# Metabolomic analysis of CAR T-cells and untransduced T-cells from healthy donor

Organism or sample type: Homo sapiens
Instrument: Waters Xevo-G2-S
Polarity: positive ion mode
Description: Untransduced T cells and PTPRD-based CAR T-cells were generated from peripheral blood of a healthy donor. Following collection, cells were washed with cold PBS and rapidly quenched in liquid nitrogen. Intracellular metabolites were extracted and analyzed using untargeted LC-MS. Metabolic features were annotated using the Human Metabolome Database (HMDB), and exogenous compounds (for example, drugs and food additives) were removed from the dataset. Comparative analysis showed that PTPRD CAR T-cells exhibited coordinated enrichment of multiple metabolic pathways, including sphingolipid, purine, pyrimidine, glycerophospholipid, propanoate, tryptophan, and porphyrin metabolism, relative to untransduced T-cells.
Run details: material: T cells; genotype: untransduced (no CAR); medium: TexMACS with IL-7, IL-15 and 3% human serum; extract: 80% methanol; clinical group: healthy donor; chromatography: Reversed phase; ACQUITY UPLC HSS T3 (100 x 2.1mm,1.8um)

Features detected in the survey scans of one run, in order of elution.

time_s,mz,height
1233,361.480,3.1e4
1234,313.980,1.6e5
1234,336.984,1.5e5
1234,130.017,9.9e4
1234,352.491,7.6e4
1234,116.038,7.0e4
1234,334.494,6.9e4
1234,361.978,5.6e4
1234,314.991,2.9e4
1234,314.481,2.9e4
1235,352.976,6.5e4
1235,178.960,4.9e4
1235,411.442,3.2e4
1237,592.988,5.3e4
1237,169.018,4.2e4
1237,322.983,3.8e4
1238,185.018,2.9e4
1238,284.917,2.7e4
1239,343.969,7.1e4
1239,328.458,4.4e4
1239,639.927,4.3e4
1240,247.958,3.6e4
1240,249.957,3.4e4
1241,128.997,1.2e5
1241,89.514,7.2e4
1241,160.987,2.8e4
1242,159.010,1.2e5
1243,174.967,9.7e4
1243,149.957,6.7e4
1243,279.879,4.3e4
1243,269.866,3.7e4
1244,277.889,1.6e5
1244,267.870,1.1e5
1244,308.901,8.7e4
1244,293.878,4.4e4
1244,207.995,3.5e4
1244,310.895,3.4e4
1244,129.944,3.0e4
1244,331.842,2.9e4
1245,227.922,6.1e4
1245,176.973,3.7e4
1245,162.958,3.1e4
1245,127.008,2.8e4
1245,189.980,2.7e4
1246,199.991,9.8e4
1246,289.926,9.2e4
1246,184.008,5.7e4
1246,160.962,5.1e4
1246,201.991,4.0e4
1246,425.815,2.7e4
1247,263.921,2.5e5
1247,139.975,2.4e5
1247,304.951,9.2e4
1247,261.926,8.6e4
1247,259.913,8.1e4
1247,303.906,7.7e4
1247,112.966,6.7e4
1247,239.907,4.8e4
1247,218.883,4.8e4
1247,213.904,4.1e4
1247,282.933,3.6e4
1247,291.887,3.5e4
1247,275.907,3.4e4
1247,305.905,3.4e4
1247,262.875,3.2e4
1247,233.930,3.0e4
1247,256.922,2.8e4
1248,137.998,5.5e4
1248,290.934,5.3e4
1248,436.824,3.6e4
1248,270.907,3.4e4
1248,186.022,3.0e4
1248,392.850,2.9e4
1249,97.976,2.1e5
1249,155.002,1.5e5
1249,143.978,1.3e5
1249,155.986,1.0e5
1249,165.996,9.5e4
1249,137.974,3.8e4
1249,149.965,2.9e4
1250,169.990,1.9e5
1250,111.992,1.7e5
1250,124.966,1.4e5
1250,191.001,1.2e5
1250,142.182,9.8e4
1250,286.913,4.3e4
1250,111.976,4.2e4
1250,341.904,3.0e4
1251,258.906,1.6e5
1251,246.880,1.5e5
1251,230.907,9.1e4
1251,327.888,8.9e4
1251,115.987,6.9e4
1251,96.969,6.5e4
1251,249.904,6.3e4
1251,271.937,4.7e4
1251,285.915,2.9e4
1251,127.467,2.7e4
1252,144.993,1.1e5
1252,408.819,7.1e4
1252,363.819,6.3e4
1252,412.795,3.3e4
1255,311.913,3.6e4
1257,414.872,4.7e4
1257,341.868,3.0e4
1262,143.974,6.3e4
